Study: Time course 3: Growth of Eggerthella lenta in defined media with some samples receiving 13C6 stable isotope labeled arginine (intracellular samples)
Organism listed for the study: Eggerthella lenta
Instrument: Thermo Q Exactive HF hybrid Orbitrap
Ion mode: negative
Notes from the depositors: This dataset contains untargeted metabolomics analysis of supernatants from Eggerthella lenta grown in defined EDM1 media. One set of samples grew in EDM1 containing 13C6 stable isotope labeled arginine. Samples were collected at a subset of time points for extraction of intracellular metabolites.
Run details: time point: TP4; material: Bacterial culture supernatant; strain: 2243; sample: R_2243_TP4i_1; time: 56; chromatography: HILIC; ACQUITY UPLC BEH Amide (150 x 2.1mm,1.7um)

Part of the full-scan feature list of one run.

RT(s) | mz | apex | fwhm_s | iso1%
148 | 174.9263 | 1.6e4 | 38 | -
148 | 231.9935 | 1.4e4 | 7 | -
148 | 324.8463 | 1.3e4 | 17 | -
148 | 253.8269 | 1.3e4 | 12 | -
148 | 270.9429 | 1.3e4 | 14 | -
148 | 172.0074 | 1.3e4 | 7 | -
148 | 112.9808 | 1.3e4 | 17 | -
148 | 383.8474 | 1.2e4 | 47 | -
148 | 292.8701 | 1.2e4 | 20 | -
149 | 130.0510 | 1.0e5 | 21 | -
149 | 267.8482 | 4.5e4 | 31 | -
149 | 317.8305 | 3.4e4 | 19 | -
149 | 221.8425 | 3.2e4 | 29 | -
149 | 326.0368 | 2.5e4 | 29 | -
149 | 126.9359 | 1.6e4 | 10 | -
149 | 214.8681 | 1.3e4 | 10 | -
149 | 327.8595 | 1.3e4 | 19 | -
149 | 370.8392 | 1.2e4 | 10 | -
149 | 246.9279 | 1.2e4 | 25 | -
149 | 189.8103 | 1.3e4 | 20 | -
149 | 155.8971 | 1.2e4 | 18 | -
150 | 210.8674 | 1.4e4 | 25 | -
150 | 232.0828 | 1.3e4 | 5 | -
150 | 192.9109 | 1.3e4 | 21 | -
152 | 212.0163 | 2.3e4 | 10 | -
153 | 253.0931 | 8.7e4 | 7 | -
153 | 135.0106 | 7.2e4 | 5 | -
153 | 265.8510 | 6.1e4 | 36 | -
153 | 342.0880 | 1.9e4 | 10 | -
153 | 498.7844 | 1.2e4 | 63 | -
154 | 91.0052 | 3.9e4 | 15 | -
154 | 112.9875 | 3.2e4 | 7 | -
154 | 138.9069 | 1.8e4 | 26 | -
155 | 355.0762 | 4.6e4 | 7 | -
155 | 133.0120 | 3.7e4 | 3 | -
155 | 278.1512 | 2.3e4 | 6 | -
155 | 196.9219 | 1.4e4 | 76 | -
156 | 241.0832 | 1.5e5 | 7 | 10
156 | 277.0599 | 5.9e4 | 8 | -
156 | 191.9285 | 3.0e4 | 68 | -
156 | 348.0858 | 2.5e4 | 5 | -
156 | 279.0570 | 2.3e4 | 7 | -
156 | 146.9062 | 1.9e4 | 19 | -
156 | 146.9717 | 1.7e4 | 19 | -
156 | 417.8549 | 1.3e4 | 24 | -
157 | 103.0401 | 5.0e4 | 24 | -
158 | 134.0141 | 5.9e4 | 6 | -
158 | 113.0080 | 3.2e4 | 7 | -
158 | 132.0155 | 4.9e4 | 5 | -
160 | 90.9883 | 4.8e4 | 9 | -
160 | 230.9600 | 1.6e4 | 8 | -
160 | 212.0634 | 1.4e4 | 9 | -
160 | 155.0020 | 1.7e5 | 10 | -
160 | 245.0934 | 5.3e4 | 8 | -
160 | 115.0150 | 4.6e4 | 6 | -
161 | 231.9980 | 1.9e4 | 26 | -
163 | 145.0314 | 3.6e4 | 5 | -
163 | 161.0432 | 3.5e4 | 5 | -
163 | 117.0001 | 3.3e4 | 14 | -
163 | 190.9749 | 2.1e4 | 6 | -
163 | 189.0384 | 1.9e4 | 4 | -
163 | 191.0734 | 1.9e4 | 4 | -
163 | 160.0471 | 1.6e4 | 4 | -
163 | 231.9938 | 1.6e4 | 7 | -
163 | 163.0057 | 1.3e4 | 14 | -
163 | 214.9371 | 1.3e4 | 7 | -
164 | 205.0504 | 2.6e4 | 6 | -
164 | 233.0455 | 2.1e4 | 6 | -
164 | 232.0491 | 1.6e4 | 6 | -
164 | 204.0541 | 1.6e4 | 5 | -
165 | 212.0169 | 2.0e4 | 7 | -
165 | 231.8651 | 1.4e4 | 11 | -
165 | 150.0021 | 1.4e4 | 40 | -
166 | 61.0102 | 9.6e4 | 30 | -
166 | 151.0227 | 8.2e4 | 19 | -
166 | 196.0079 | 5.3e4 | 23 | -
166 | 247.0052 | 4.1e4 | 25 | -
166 | 107.0129 | 3.6e4 | 32 | -
166 | 168.0129 | 2.3e4 | 22 | -
166 | 194.0305 | 1.7e4 | 20 | -
167 | 132.0158 | 1.7e5 | 23 | -
167 | 178.0182 | 5.3e4 | 25 | -
167 | 221.0260 | 4.4e4 | 13 | -
167 | 84.0092 | 3.6e4 | 60 | -
167 | 202.0193 | 2.4e4 | 14 | -
167 | 219.0101 | 2.4e4 | 19 | -
167 | 91.0011 | 2.2e4 | 8 | -
167 | 246.0262 | 1.5e4 | 12 | -
167 | 112.9810 | 1.4e4 | 11 | -
167 | 100.9337 | 1.8e5 | 17 | -
167 | 159.0085 | 9.4e4 | 16 | -
167 | 249.0211 | 8.4e4 | 14 | -
167 | 248.0248 | 8.3e4 | 16 | -
167 | 158.0122 | 6.5e4 | 19 | -
167 | 138.9876 | 5.1e4 | 37 | -
167 | 140.9862 | 4.8e4 | 11 | -
167 | 174.0595 | 3.6e4 | 16 | -
167 | 161.0071 | 3.0e4 | 14 | -
167 | 131.0136 | 2.8e4 | 18 | -
167 | 203.0157 | 2.8e4 | 14 | -
167 | 206.0128 | 2.7e4 | 8 | -
167 | 151.0197 | 2.0e4 | 25 | -
167 | 212.1344 | 1.8e4 | 11 | -
168 | 203.0214 | 1.2e5 | 20 | -
168 | 160.9356 | 6.5e4 | 41 | -
168 | 177.0191 | 5.8e4 | 14 | -
168 | 220.0300 | 4.7e4 | 13 | -
168 | 113.0073 | 3.5e4 | 22 | -
168 | 238.9124 | 3.0e4 | 27 | -
168 | 263.8526 | 2.9e4 | 45 | -
168 | 174.0242 | 2.6e4 | 12 | -
168 | 190.9780 | 2.5e4 | 38 | -
168 | 233.0091 | 2.0e4 | 15 | -
168 | 195.0269 | 1.8e4 | 18 | -
168 | 210.9896 | 1.5e4 | 13 | -
168 | 143.9328 | 1.5e4 | 22 | -
168 | 222.0254 | 1.5e4 | 18 | -
168 | 218.0312 | 1.4e4 | 5 | -
169 | 218.0132 | 4.2e4 | 13 | -
169 | 157.0158 | 1.9e4 | 18 | -
169 | 219.0334 | 1.7e4 | 14 | -
170 | 208.9910 | 1.6e4 | 10 | -
170 | 160.0107 | 1.4e4 | 18 | -
171 | 134.0143 | 1.1e5 | 33 | -
171 | 179.0145 | 6.0e4 | 23 | -
171 | 176.0229 | 5.0e4 | 16 | -
171 | 150.0264 | 3.5e4 | 16 | -
171 | 113.0086 | 3.3e4 | 11 | -
171 | 247.0285 | 3.0e4 | 16 | -
171 | 130.0172 | 2.4e4 | 15 | -
171 | 106.0165 | 2.1e4 | 31 | -
171 | 146.9073 | 1.6e4 | 11 | -
171 | 227.9798 | 1.4e4 | 22 | -
172 | 91.0204 | 3.7e4 | 5 | -
172 | 112.9646 | 3.1e4 | 12 | -
172 | 164.9839 | 2.2e4 | 23 | -
172 | 91.0082 | 1.9e4 | 5 | -
172 | 190.9385 | 1.4e4 | 18 | -
173 | 87.0088 | 3.7e4 | 12 | -
173 | 103.0246 | 3.3e4 | 21 | -
173 | 131.0194 | 2.4e4 | 20 | -
173 | 60.0138 | 1.9e4 | 23 | -
173 | 88.0089 | 9.4e4 | 26 | -
173 | 175.0205 | 2.6e4 | 13 | -
173 | 246.0088 | 2.4e4 | 20 | -
173 | 195.0114 | 2.4e4 | 20 | -
173 | 223.0218 | 1.7e4 | 14 | -
174 | 111.0200 | 1.5e5 | 11 | -
174 | 202.0250 | 1.4e4 | 13 | -
174 | 255.9027 | 1.4e4 | 23 | -
175 | 190.8782 | 2.1e4 | 12 | -
175 | 150.0234 | 1.9e4 | 19 | -
175 | 137.9912 | 1.5e4 | 29 | -
176 | 91.0051 | 4.1e4 | 11 | -
176 | 112.9883 | 3.8e4 | 10 | -
176 | 112.9912 | 1.6e4 | 7 | -
176 | 90.9874 | 5.1e4 | 7 | -
176 | 112.9631 | 3.5e4 | 9 | -
176 | 207.8369 | 3.2e4 | 76 | -
176 | 152.0009 | 1.9e4 | 20 | -
176 | 184.9931 | 1.5e4 | 27 | -
176 | 203.0927 | 1.4e4 | 11 | -
177 | 140.9861 | 5.1e4 | 11 | -
177 | 190.9181 | 1.3e4 | 5 | -
178 | 202.9982 | 3.9e4 | 33 | -
178 | 159.9392 | 2.1e4 | 41 | -
178 | 221.8519 | 1.5e4 | 14 | -
179 | 223.9002 | 1.4e4 | 42 | -
179 | 212.0633 | 1.3e4 | 12 | -
179 | 91.0004 | 2.6e4 | 5 | -
179 | 190.9758 | 2.3e4 | 11 | -
180 | 91.0195 | 5.1e4 | 17 | -
180 | 61.9971 | 5.1e4 | 18 | -
180 | 146.9712 | 1.7e4 | 17 | -
180 | 231.9978 | 1.5e4 | 4 | -
180 | 252.9807 | 1.3e4 | 15 | -
181 | 100.9337 | 1.7e5 | 5 | -
181 | 273.0731 | 1.5e4 | 6 | -
182 | 87.0088 | 3.9e4 | 6 | -
182 | 136.9915 | 1.9e4 | 9 | -
182 | 214.8850 | 1.8e4 | 11 | -
182 | 124.9819 | 1.3e4 | 33 | -
183 | 190.0545 | 1.9e5 | 9 | -
183 | 102.9569 | 1.4e4 | 46 | -
183 | 299.8293 | 1.3e4 | 34 | -
185 | 111.0200 | 1.2e5 | 6 | -
185 | 112.9805 | 1.4e4 | 14 | -
187 | 214.9360 | 1.3e4 | 11 | -
189 | 190.9793 | 1.5e4 | 7 | -
189 | 212.1347 | 1.4e4 | 11 | -
190 | 90.9878 | 5.6e4 | 15 | -
190 | 112.9636 | 3.7e4 | 13 | -
190 | 201.9833 | 2.3e4 | 48 | -
190 | 200.0752 | 2.2e4 | 9 | -
190 | 191.0564 | 1.8e4 | 5 | -
190 | 212.0871 | 1.2e4 | 10 | -
191 | 118.0510 | 1.1e5 | 57 | -
191 | 130.0510 | 1.1e5 | 38 | -
191 | 146.9057 | 1.8e4 | 25 | -
191 | 231.8660 | 1.7e4 | 33 | -
192 | 91.0055 | 5.3e4 | 6 | -
192 | 112.9877 | 4.9e4 | 7 | -
192 | 146.9414 | 1.9e4 | 35 | -
194 | 61.9973 | 4.1e4 | 5 | -
195 | 91.0199 | 4.8e4 | 5 | -
195 | 187.9083 | 1.3e4 | 24 | -
197 | 61.9797 | 3.7e4 | 8 | -
197 | 301.8262 | 1.4e4 | 29 | -
198 | 218.1034 | 1.2e4 | 6 | -
198 | 164.0354 | 1.8e4 | 8 | -
198 | 213.9168 | 1.3e4 | 51 | -
199 | 140.9861 | 5.5e4 | 21 | -
199 | 113.0084 | 3.1e4 | 4 | -
199 | 112.9645 | 2.8e4 | 8 | -
201 | 198.0620 | 2.6e4 | 7 | -
201 | 248.8873 | 1.5e4 | 33 | -
201 | 112.9810 | 1.4e4 | 6 | -
201 | 161.0627 | 1.4e4 | 7 | -
201 | 186.1137 | 1.2e4 | 132 | -
201 | 173.0401 | 3.2e4 | 7 | -
201 | 249.0595 | 2.1e4 | 7 | -
201 | 190.9753 | 1.8e4 | 7 | -
201 | 212.0162 | 1.7e4 | 10 | -
201 | 214.9361 | 1.6e4 | 7 | -
201 | 233.9833 | 1.5e4 | 7 | -
202 | 171.0430 | 1.2e5 | 7 | -
202 | 112.9896 | 3.3e4 | 21 | -
205 | 93.0458 | 1.8e4 | 7 | -
205 | 231.9953 | 1.7e4 | 30 | -
206 | 134.0142 | 4.6e4 | 5 | -
206 | 309.1016 | 3.2e4 | 8 | -
206 | 146.9718 | 1.7e4 | 27 | -
207 | 137.0357 | 1.3e5 | 7 | 8
207 | 133.0507 | 4.9e4 | 8 | -
207 | 112.9808 | 1.4e4 | 6 | -
208 | 61.9974 | 4.5e4 | 9 | -
208 | 168.0666 | 1.5e4 | 25 | -
208 | 229.8744 | 2.0e4 | 39 | -
209 | 100.9337 | 2.0e5 | 3 | -
209 | 134.0143 | 3.8e4 | 21 | -
209 | 113.0073 | 3.3e4 | 14 | -
209 | 212.1321 | 2.3e4 | 23 | -
209 | 214.9386 | 1.8e4 | 27 | -
210 | 146.9716 | 1.7e4 | 14 | -
210 | 231.8705 | 1.5e4 | 20 | -
210 | 89.0053 | 1.2e5 | 18 | -
212 | 90.9876 | 5.1e4 | 6 | -
212 | 61.9792 | 4.2e4 | 4 | -
213 | 140.9861 | 6.3e4 | 28 | -
213 | 112.9631 | 2.9e4 | 3 | -
213 | 112.9809 | 1.4e4 | 14 | -
214 | 273.0652 | 1.6e4 | 12 | -
214 | 163.8974 | 3.4e4 | 56 | -
214 | 316.9094 | 2.8e4 | 84 | -
214 | 212.0865 | 1.3e4 | 9 | -
214 | 118.9266 | 1.2e4 | 14 | -
215 | 190.8807 | 2.0e4 | 36 | -
215 | 146.9413 | 1.7e4 | 12 | -
215 | 376.8128 | 1.5e4 | 18 | -
215 | 231.8681 | 1.4e4 | 11 | -
215 | 263.9198 | 1.2e4 | 25 | -
216 | 112.9639 | 3.2e4 | 17 | -
216 | 177.9032 | 1.7e4 | 40 | -
217 | 173.9262 | 1.4e5 | 133 | -
217 | 231.0511 | 2.9e4 | 18 | -
217 | 145.0507 | 2.6e4 | 88 | -
217 | 134.8947 | 2.2e4 | 47 | -
217 | 214.9403 | 1.5e4 | 12 | -
217 | 100.9337 | 1.9e5 | 6 | -
217 | 169.0507 | 4.1e4 | 14 | -
217 | 165.0226 | 3.5e4 | 56 | -
217 | 91.0072 | 2.1e4 | 6 | -
217 | 112.9911 | 1.7e4 | 8 | -
217 | 187.9101 | 1.5e4 | 11 | -
217 | 117.9191 | 1.4e4 | 55 | -
217 | 385.8739 | 1.3e4 | 16 | -
220 | 187.8154 | 1.5e4 | 33 | -
220 | 90.9877 | 5.2e4 | 14 | -
220 | 229.0388 | 3.0e4 | 13 | -
220 | 214.8229 | 1.8e4 | 27 | -
220 | 146.9064 | 1.5e4 | 40 | -
220 | 161.9137 | 1.3e4 | 78 | -
221 | 261.8927 | 3.0e4 | 55 | -
221 | 128.0101 | 1.9e4 | 5 | -
222 | 130.0510 | 9.7e4 | 21 | -
222 | 146.9717 | 1.6e4 | 16 | -
222 | 194.9059 | 1.4e4 | 35 | -
222 | 162.9400 | 1.3e4 | 93 | -
223 | 181.0507 | 2.4e4 | 18 | -
223 | 187.8575 | 2.0e4 | 5 | -
223 | 156.0304 | 1.3e4 | 16 | -
223 | 201.9063 | 1.2e4 | 8 | -
223 | 190.8825 | 1.2e4 | 9 | -
224 | 297.8694 | 2.2e4 | 34 | -
224 | 259.8163 | 8.1e4 | 46 | -
224 | 224.8271 | 2.9e4 | 36 | -
224 | 208.9122 | 2.3e4 | 9 | -
224 | 231.9980 | 1.8e4 | 8 | -
224 | 379.8654 | 1.8e4 | 17 | -
224 | 187.9077 | 1.7e4 | 12 | -
224 | 253.8271 | 1.6e4 | 36 | -
225 | 216.9442 | 1.3e5 | 9 | 5
225 | 241.8847 | 3.8e4 | 10 | -
225 | 161.0264 | 2.7e4 | 8 | -
225 | 222.8301 | 2.3e4 | 49 | -
225 | 256.8222 | 2.0e4 | 30 | -
225 | 258.8191 | 1.7e4 | 33 | -
225 | 112.9809 | 1.7e4 | 11 | -
225 | 174.9780 | 1.7e4 | 9 | -
226 | 73.0295 | 1.0e5 | 9 | -
226 | 99.0088 | 8.9e4 | 10 | -
226 | 206.9154 | 8.2e4 | 10 | -
226 | 233.9357 | 6.8e4 | 9 | -
226 | 201.9971 | 6.4e4 | 9 | -
226 | 257.9476 | 4.2e4 | 7 | -
226 | 185.0069 | 3.1e4 | 10 | -
226 | 296.9300 | 2.6e4 | 8 | -
226 | 284.8383 | 2.5e4 | 47 | -
226 | 284.9317 | 2.4e4 | 9 | -
226 | 277.8610 | 2.4e4 | 8 | -
226 | 235.9197 | 2.1e4 | 7 | -
226 | 243.8815 | 2.1e4 | 8 | -
226 | 288.9655 | 2.0e4 | 6 | -
226 | 269.9113 | 1.9e4 | 10 | -
226 | 172.9543 | 1.9e4 | 8 | -
226 | 257.0282 | 1.6e4 | 7 | -
226 | 236.0890 | 1.5e4 | 8 | -
226 | 298.9305 | 1.5e4 | 7 | -
227 | 279.8578 | 2.9e4 | 10 | -
227 | 199.9419 | 2.1e4 | 10 | -
227 | 261.9421 | 1.4e4 | 8 | -
227 | 245.9475 | 1.3e4 | 9 | -
227 | 90.9886 | 3.5e4 | 6 | -
227 | 116.9974 | 3.2e4 | 11 | -
227 | 212.0213 | 1.6e4 | 5 | -
228 | 173.0932 | 5.8e4 | 8 | -
228 | 116.9955 | 5.3e4 | 7 | -
228 | 61.9797 | 4.4e4 | 6 | -
228 | 282.8412 | 3.6e4 | 55 | -
228 | 169.8341 | 1.6e4 | 29 | -
230 | 143.0350 | 1.4e5 | 13 | 8
230 | 91.0194 | 5.5e4 | 5 | -
230 | 176.0388 | 4.7e4 | 15 | -
230 | 113.0076 | 3.2e4 | 4 | -
230 | 99.0452 | 2.9e4 | 15 | -
230 | 191.9285 | 2.5e4 | 20 | -
230 | 212.1332 | 2.3e4 | 22 | -
230 | 112.9647 | 2.3e4 | 9 | -
230 | 190.9777 | 1.9e4 | 20 | -
231 | 297.1471 | 2.9e4 | 13 | -
232 | 140.9861 | 4.8e4 | 6 | -
235 | 246.9280 | 1.4e4 | 98 | -
236 | 61.9976 | 3.4e4 | 22 | -
236 | 321.9039 | 1.4e4 | 52 | -
236 | 229.9011 | 1.3e4 | 27 | -
237 | 188.9493 | 5.1e4 | 27 | -
237 | 178.9204 | 2.0e4 | 21 | -
237 | 144.9594 | 1.5e4 | 17 | -
237 | 357.8806 | 1.5e4 | 15 | -
238 | 171.9470 | 7.1e4 | 19 | -
238 | 212.0181 | 2.1e4 | 11 | -
238 | 223.9085 | 1.4e4 | 29 | -
239 | 315.8336 | 6.0e4 | 49 | -
239 | 119.9470 | 2.6e4 | 88 | -
239 | 265.1481 | 2.1e4 | 61 | -
239 | 231.8694 | 1.4e4 | 30 | -
239 | 205.9395 | 1.3e4 | 24 | -
239 | 85.9997 | 8.4e4 | 88 | -
239 | 135.0107 | 7.3e4 | 23 | -
239 | 115.0208 | 3.8e4 | 24 | -
239 | 165.8947 | 1.4e4 | 24 | -
239 | 145.0700 | 1.2e4 | 27 | -
240 | 61.9796 | 3.7e4 | 4 | -
241 | 90.9882 | 4.8e4 | 5 | -
241 | 339.2003 | 1.4e4 | 17 | -
242 | 197.8080 | 7.6e4 | 52 | -
242 | 195.8110 | 6.6e4 | 41 | -
242 | 199.8051 | 3.9e4 | 40 | -
242 | 325.1844 | 3.6e4 | 18 | -
242 | 221.8425 | 3.2e4 | 59 | -
242 | 299.8664 | 2.3e4 | 30 | -
242 | 263.8896 | 2.1e4 | 51 | -
242 | 333.8388 | 1.7e4 | 19 | -
242 | 125.8732 | 1.6e4 | 20 | -
242 | 229.9525 | 1.5e4 | 24 | -
242 | 127.8702 | 1.5e4 | 16 | -
242 | 317.8305 | 4.9e4 | 46 | -
242 | 91.0202 | 4.6e4 | 12 | -
242 | 219.8455 | 4.6e4 | 55 | -
242 | 160.0438 | 4.3e4 | 44 | -
242 | 225.8975 | 3.1e4 | 93 | -
242 | 221.9029 | 2.8e4 | 84 | -
242 | 225.9641 | 2.1e4 | 10 | -
242 | 174.0020 | 1.9e4 | 21 | -
242 | 157.0118 | 1.8e4 | 24 | -
242 | 319.8275 | 1.4e4 | 30 | -
242 | 167.8368 | 1.4e4 | 36 | -
243 | 299.9192 | 9.8e4 | 26 | 14
243 | 311.1688 | 3.0e4 | 13 | -
244 | 267.8481 | 3.4e4 | 36 | -
